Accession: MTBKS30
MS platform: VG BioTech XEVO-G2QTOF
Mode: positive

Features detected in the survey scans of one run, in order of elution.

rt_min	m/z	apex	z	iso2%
3.05	1118.232	3.4e2	1	-
3.05	737.171	4.9e2	-	-
3.05	551.621	4.9e2	-	-
3.05	1116.204	9.2e2	-	-
3.05	543.136	7.0e2	-	-
3.06	709.210	7.3e2	-	-
3.06	914.204	4.0e2	-	-
3.06	401.162	9.5e2	1	-
3.06	145.064	5.6e2	-	-
3.06	135.045	5.5e2	-	-
3.06	131.049	3.4e2	-	-
3.06	543.131	7.1e2	-	-
3.06	728.671	5.6e2	1	-
3.06	338.095	5.3e2	-	-
3.06	1118.212	4.7e2	1	-
3.06	1117.247	4.8e2	-	-
3.06	1118.190	3.7e2	-	-
3.07	146.032	3.4e2	-	-
3.07	913.203	6.9e2	2	-
3.07	191.054	3.9e2	-	-
3.07	175.148	7.5e2	1	-
3.07	728.172	8.2e2	-	-
3.07	135.044	8.1e2	-	-
3.07	499.125	7.8e2	-	-
3.07	763.136	5.7e2	-	-
3.07	913.195	6.8e2	2	-
3.07	708.176	5.1e2	-	-
3.08	708.201	4.8e2	-	-
3.08	1061.278	3.8e2	-	-
3.08	913.706	8.3e2	-	-
3.08	551.116	5.8e2	-	-
3.08	323.056	5.7e2	-	-
3.08	558.612	9.2e2	-	-
3.08	499.116	6.6e2	-	-
3.08	358.111	5.5e2	-	-
3.08	737.158	7.5e2	2	-
3.08	735.152	5.7e2	2	-
3.08	358.106	6.1e2	-	-
3.08	914.202	4.3e2	-	-
3.09	708.193	6.0e2	-	-
3.09	736.182	4.5e2	-	-
3.09	764.122	4.2e2	-	-
3.09	731.176	4.2e2	-	-
3.09	1115.189	3.8e2	-	-
3.09	270.005	4.6e2	-	-
3.09	338.091	4.3e2	-	-
3.10	1090.238	3.8e2	-	-
3.10	395.056	6.8e2	1	-
3.10	551.621	4.2e2	2	-
3.10	601.089	6.0e2	-	-
3.10	728.658	5.1e2	-	-
3.10	561.111	7.3e2	2	-
3.10	394.066	7.4e2	-	-
3.10	728.672	5.8e2	-	-
3.10	1118.199	3.7e2	-	-
3.11	763.122	6.2e2	-	-
3.11	354.087	7.0e2	-	-
3.11	543.136	7.4e2	2	-
3.11	377.082	5.2e2	-	-
3.11	401.168	5.1e2	-	-
3.11	913.208	4.3e2	-	-
3.11	163.006	4.2e2	-	-
3.11	395.066	3.5e2	-	-
3.11	762.105	6.4e2	-	-
3.11	764.105	3.4e2	-	-
3.12	551.124	8.8e2	-	-
3.12	737.167	3.8e2	-	-
3.12	728.163	3.6e2	-	-
3.12	1116.191	5.4e2	-	-
3.12	710.204	4.4e2	-	-
3.12	171.102	3.6e2	-	-
3.12	762.129	3.5e2	-	-
3.12	707.187	5.1e2	-	-
3.12	371.109	3.4e2	-	-
3.13	219.150	6.5e2	-	-
3.13	372.166	6.0e2	-	-
3.13	366.070	3.7e2	-	-
3.15	709.187	9.0e2	-	-
3.15	354.100	4.4e2	-	-
3.15	578.260	4.8e2	-	-
3.15	597.182	6.2e2	-	-
3.15	461.224	3.4e2	-	-
3.16	148.048	6.1e2	-	-
3.16	517.132	3.5e2	-	-
3.16	611.163	8.7e2	1	-
3.16	166.057	3.8e2	-	-
3.17	710.191	4.5e2	-	-
3.17	400.167	3.8e2	-	-
3.17	517.140	3.8e2	-	-
3.18	707.179	4.3e2	-	-
3.19	710.203	4.7e2	1	-
3.19	454.032	3.2e2	-	-
3.19	394.064	3.5e2	-	-
3.20	130.966	4.7e2	-	-
3.20	484.202	4.5e2	-	-
3.20	127.074	3.8e2	-	-
3.21	641.176	3.3e2	-	-
3.21	474.178	7.8e2	-	-
3.21	474.186	6.5e2	-	-
3.21	169.977	3.6e2	-	-
3.21	177.054	4.2e2	-	-
3.22	472.243	3.8e2	-	-
3.22	353.087	6.4e2	-	-
3.22	393.066	6.1e2	-	-
3.22	354.095	4.4e2	-	-
3.24	200.128	6.2e2	-	-
3.24	225.150	5.7e2	-	-
3.24	210.149	5.3e2	1	-
3.25	694.270	4.3e2	-	-
3.25	709.209	5.0e2	-	-
3.26	111.020	3.4e2	-	-
3.26	167.109	3.3e2	-	-
3.26	210.152	5.6e2	-	-
3.26	448.215	4.5e2	-	-
3.27	448.220	4.9e2	-	-
3.27	517.128	4.7e2	-	-
3.27	356.107	4.7e2	-	-
3.27	442.115	3.5e2	-	-
3.28	479.143	5.3e2	-	-
3.28	709.197	5.5e2	-	-
3.28	186.956	4.2e2	-	-
3.28	356.101	3.5e2	-	-
3.28	479.658	3.4e2	-	-
3.28	325.142	4.7e2	-	-
3.28	405.167	3.5e2	1	-
3.29	709.206	4.6e2	-	-
3.29	423.179	9.3e2	1	10
3.29	195.068	5.0e2	-	-
3.29	709.192	4.2e2	-	-
3.30	130.966	5.1e2	-	-
3.30	217.157	4.0e2	-	-
3.30	461.136	3.6e2	-	-
3.30	294.123	3.5e2	-	-
3.30	128.951	3.8e2	-	-
3.31	147.044	7.3e2	-	-
3.31	393.062	4.2e2	-	-
3.31	110.020	4.9e2	-	-
3.31	165.054	3.9e2	-	-
3.32	291.174	3.4e2	-	-
3.32	131.049	3.8e2	-	-
3.32	517.126	3.4e2	-	-
3.33	225.080	6.3e2	-	-
3.33	469.150	5.6e2	-	-
3.33	746.184	6.0e2	-	-
3.33	178.058	8.7e2	-	-
3.33	291.172	6.4e2	-	-
3.33	399.633	3.7e2	-	-
3.33	399.628	3.7e2	-	-
3.34	194.058	4.3e2	-	-
3.34	225.073	4.3e2	1	-
3.34	408.636	3.9e2	-	-
3.34	474.173	3.6e2	1	-
3.34	709.199	4.6e2	-	-
3.34	225.076	4.1e2	-	-
3.35	478.656	5.2e2	-	-
3.35	469.143	6.7e2	-	-
3.35	709.187	3.7e2	1	-
3.35	746.170	4.5e2	-	-
3.36	256.156	6.5e2	-	-
3.36	534.194	5.7e2	-	-
3.36	111.020	3.8e2	-	-
3.36	408.641	3.5e2	-	-
3.36	175.148	4.0e2	-	-
3.37	478.147	3.4e2	-	-
3.37	762.129	3.9e2	-	-
3.37	212.166	8.1e2	-	-
3.37	534.185	3.7e2	-	-
3.38	763.119	5.1e2	-	-
3.38	171.105	3.3e2	-	-
3.38	560.110	8.2e2	-	-
3.38	709.200	5.6e2	-	-
3.38	601.097	4.4e2	-	-
3.38	374.076	3.6e2	-	-
3.38	377.084	5.5e2	-	-
3.38	395.053	5.3e2	-	-
3.38	371.117	4.6e2	-	-
3.38	551.632	3.6e2	-	-
3.38	1117.216	7.0e2	-	-
3.38	377.090	4.7e2	-	-
3.38	171.102	4.2e2	-	-
3.39	470.152	8.1e2	-	-
3.39	147.066	6.4e2	-	-
3.39	145.028	9.5e2	-	-
3.39	736.157	3.4e2	1	-
3.39	212.162	7.2e2	-	-
3.39	647.202	6.3e2	2	-
3.39	399.146	5.4e2	-	-
3.39	731.187	3.3e2	-	-
3.39	139.039	9.2e2	-	-
3.39	372.127	7.7e2	-	-
3.39	1117.202	6.1e2	-	-
3.39	337.093	3.4e2	-	-
3.39	175.061	8.3e2	-	-
3.39	392.047	6.9e2	-	-
3.39	1114.186	4.8e2	-	-
3.39	377.075	3.4e2	-	-
3.40	551.125	7.0e2	-	-
3.40	129.054	6.5e2	-	-
3.40	111.044	4.9e2	-	-
3.40	709.190	4.7e2	1	-
3.40	736.149	4.4e2	2	-
3.40	288.016	4.2e2	-	-
3.40	647.208	3.9e2	-	-
3.40	135.044	3.8e2	-	-
3.40	270.006	3.4e2	-	-
3.40	394.062	8.8e2	-	-
3.40	761.096	7.0e2	-	-
3.40	372.132	6.7e2	1	-
3.40	763.136	3.8e2	-	-
3.40	450.051	3.3e2	-	-
3.40	601.087	4.0e2	-	-
3.40	471.152	3.3e2	-	-
3.40	760.108	6.2e2	-	-
3.40	371.118	5.8e2	-	-
3.41	1115.203	4.7e2	-	-
3.41	470.660	3.6e2	-	-
3.41	709.198	6.0e2	-	-
3.41	395.061	4.0e2	-	-
3.41	408.014	4.9e2	-	-
3.41	399.153	3.8e2	-	-
3.42	763.101	4.0e2	-	-
3.42	655.705	3.6e2	-	-
3.42	760.095	5.3e2	-	-
3.42	560.103	4.0e2	-	-
3.42	217.541	3.6e2	-	-
3.42	165.040	3.6e2	-	-
3.42	470.653	3.6e2	2	-
3.43	130.969	3.5e2	-	-
3.43	707.187	3.5e2	-	-
3.43	356.114	4.6e2	-	-
3.43	207.064	4.3e2	-	-
3.43	478.653	4.1e2	2	-
3.43	730.178	3.3e2	-	-
3.43	762.116	4.4e2	-	-
3.43	235.095	3.9e2	-	-
3.44	370.110	5.1e2	-	-
3.44	534.209	4.1e2	-	-
3.44	478.150	8.1e2	-	-
3.44	534.189	4.4e2	-	-
3.44	187.075	3.8e2	-	-
3.44	175.075	9.5e2	-	-
3.44	149.093	3.4e2	-	-
3.44	323.128	5.0e2	-	-
3.44	130.965	4.4e2	-	-
3.44	207.066	3.4e2	-	-
3.44	195.065	9.2e2	-	-
3.44	193.069	4.7e2	-	-
3.44	478.649	4.5e2	-	-
3.45	515.112	3.5e2	-	-
3.45	140.106	9.0e2	1	-
3.45	426.160	5.1e2	-	-
3.46	226.149	4.3e2	-	-
3.46	611.163	8.6e2	-	-
3.46	95.086	5.0e2	-	-
3.46	432.275	3.5e2	-	-
3.46	388.205	3.7e2	-	-
3.46	369.190	3.7e2	-	-
3.46	325.073	5.0e2	-	-
3.46	400.226	3.7e2	-	-
3.47	209.147	6.9e2	-	-
3.47	151.148	3.7e2	-	-
3.47	226.145	9.3e2	-	-
3.47	147.117	8.7e2	-	-
3.47	179.140	4.6e2	-	-
3.47	113.060	3.8e2	-	-
3.47	179.143	7.2e2	-	-
3.47	209.155	7.0e2	-	-
3.47	119.086	4.7e2	-	-
3.47	123.080	6.7e2	-	-
3.47	95.085	4.7e2	-	-
3.47	353.086	4.4e2	-	-
3.47	209.159	4.4e2	-	-
3.47	421.144	4.1e2	-	-
3.47	430.237	3.6e2	-	-
3.48	113.057	3.6e2	-	-
3.48	169.976	3.5e2	-	-
3.48	165.127	5.9e2	-	-
3.48	421.150	6.6e2	-	-
3.48	400.216	4.4e2	-	-
3.48	432.263	6.3e2	-	-
3.48	440.112	3.8e2	-	-
3.48	432.257	5.4e2	-	-
3.49	611.155	7.0e2	-	-
3.49	209.153	7.0e2	1	-
3.49	164.043	6.0e2	-	-
3.50	709.194	3.6e2	-	-
3.50	611.166	6.0e2	-	-
3.50	459.206	4.2e2	-	-
3.51	215.075	3.4e2	-	-
3.51	425.161	5.2e2	-	-
3.52	595.166	5.9e2	-	-
3.53	237.188	6.7e2	-	-
3.53	197.117	9.6e2	-	-
3.54	534.194	5.0e2	-	-
3.54	111.019	4.2e2	-	-
3.54	571.183	3.4e2	-	-
3.54	355.115	4.1e2	-	-
3.54	169.977	4.3e2	-	-
3.54	534.210	3.5e2	-	-
3.55	182.985	3.7e2	-	-
3.55	375.143	3.7e2	1	-
3.55	216.123	4.8e2	-	-
3.56	359.175	4.2e2	-	-
3.56	355.101	6.9e2	-	-
3.56	337.091	6.4e2	-	-
3.56	175.148	7.2e2	-	-
3.56	433.115	5.0e2	-	-
3.56	375.149	4.1e2	-	-
3.57	339.108	4.3e2	-	-
3.57	130.967	4.9e2	-	-
3.57	189.129	3.4e2	-	-
3.58	337.095	5.2e2	-	-
3.58	175.149	4.2e2	-	-
3.58	216.126	3.4e2	-	-
3.58	169.977	3.9e2	-	-
3.59	432.151	3.7e2	-	-
3.59	111.020	3.4e2	-	-
3.59	345.133	9.9e2	-	-
3.59	207.138	5.5e2	-	-
3.60	401.158	5.0e2	-	-
3.60	177.055	5.0e2	-	-
3.60	186.956	3.6e2	-	-
3.61	225.147	3.3e2	-	-
3.61	665.243	6.0e2	-	-
3.61	209.155	3.9e2	-	-
3.61	401.163	5.1e2	-	-
3.63	128.951	3.8e2	-	-
3.63	110.020	4.6e2	-	-
3.63	186.958	3.3e2	-	-
3.63	494.581	3.4e2	2	-
3.64	494.588	3.7e2	2	-
3.64	493.589	6.3e2	2	-
3.64	355.097	4.0e2	-	-
3.64	177.059	3.5e2	-	-
3.64	935.223	5.6e2	-	-
3.64	936.244	5.1e2	1	-
3.67	449.109	6.3e2	1	-
3.67	636.251	4.3e2	1	-
3.67	666.221	4.6e2	-	-
3.67	391.079	3.3e2	-	-
3.67	852.282	3.3e2	-	-
3.67	534.200	4.4e2	-	-
3.67	494.579	4.1e2	-	-
3.67	485.596	3.8e2	-	-
3.68	178.057	6.3e2	-	-
3.68	666.233	4.8e2	-	-
3.68	534.191	4.2e2	-	-
3.69	465.099	9.4e2	-	-
3.69	207.135	3.5e2	-	-
3.69	407.073	5.2e2	-	-
3.69	625.160	6.1e2	1	24
3.69	370.120	4.8e2	-	-
3.70	207.138	4.7e2	-	-
3.70	178.058	6.2e2	-	-
3.70	242.177	5.3e2	-	-
3.71	111.020	4.3e2	-	-
3.72	219.150	7.4e2	-	-
3.72	219.147	7.2e2	-	-
3.72	465.104	5.8e2	-	-
3.73	526.611	4.0e2	-	-
3.73	242.175	9.3e2	-	-
3.73	355.107	5.3e2	-	-
3.73	391.081	3.6e2	-	-
3.74	920.247	4.3e2	-	-
3.74	612.166	8.3e2	-	-
3.74	526.618	4.1e2	-	-
3.74	705.240	4.0e2	-	-
3.74	935.273	3.5e2	-	-
3.75	465.102	8.7e2	-	-
3.75	705.229	3.5e2	-	-
3.75	517.135	4.3e2	-	-
3.76	612.174	5.0e2	-	-
3.76	448.101	4.8e2	-	-
3.76	465.109	4.5e2	-	-
3.76	935.231	4.3e2	-	-
3.76	440.263	3.3e2	-	-
3.76	417.175	4.0e2	-	-
3.77	413.223	4.0e2	-	-
3.77	934.247	7.9e2	-	-
3.77	207.134	4.0e2	-	-
3.77	449.100	3.8e2	-	-
3.77	377.068	6.5e2	-	-
3.77	137.096	4.8e2	-	-
3.78	440.249	7.1e2	-	-
3.78	295.102	6.1e2	-	-
3.78	259.081	4.0e2	-	-
3.78	417.175	3.7e2	-	-
3.78	434.149	5.9e2	-	-
3.78	517.139	3.2e2	-	-
3.79	611.168	7.5e2	-	-
3.79	145.052	3.7e2	-	-
3.79	448.102	4.4e2	-	-
3.79	217.072	3.5e2	-	-
3.79	918.237	7.1e2	-	-
3.79	572.285	4.7e2	-	-
3.79	165.054	8.0e2	-	-
3.80	933.237	8.1e2	-	-
3.80	295.098	4.5e2	-	-
3.80	572.269	6.9e2	-	-
3.80	517.129	3.4e2	-	-
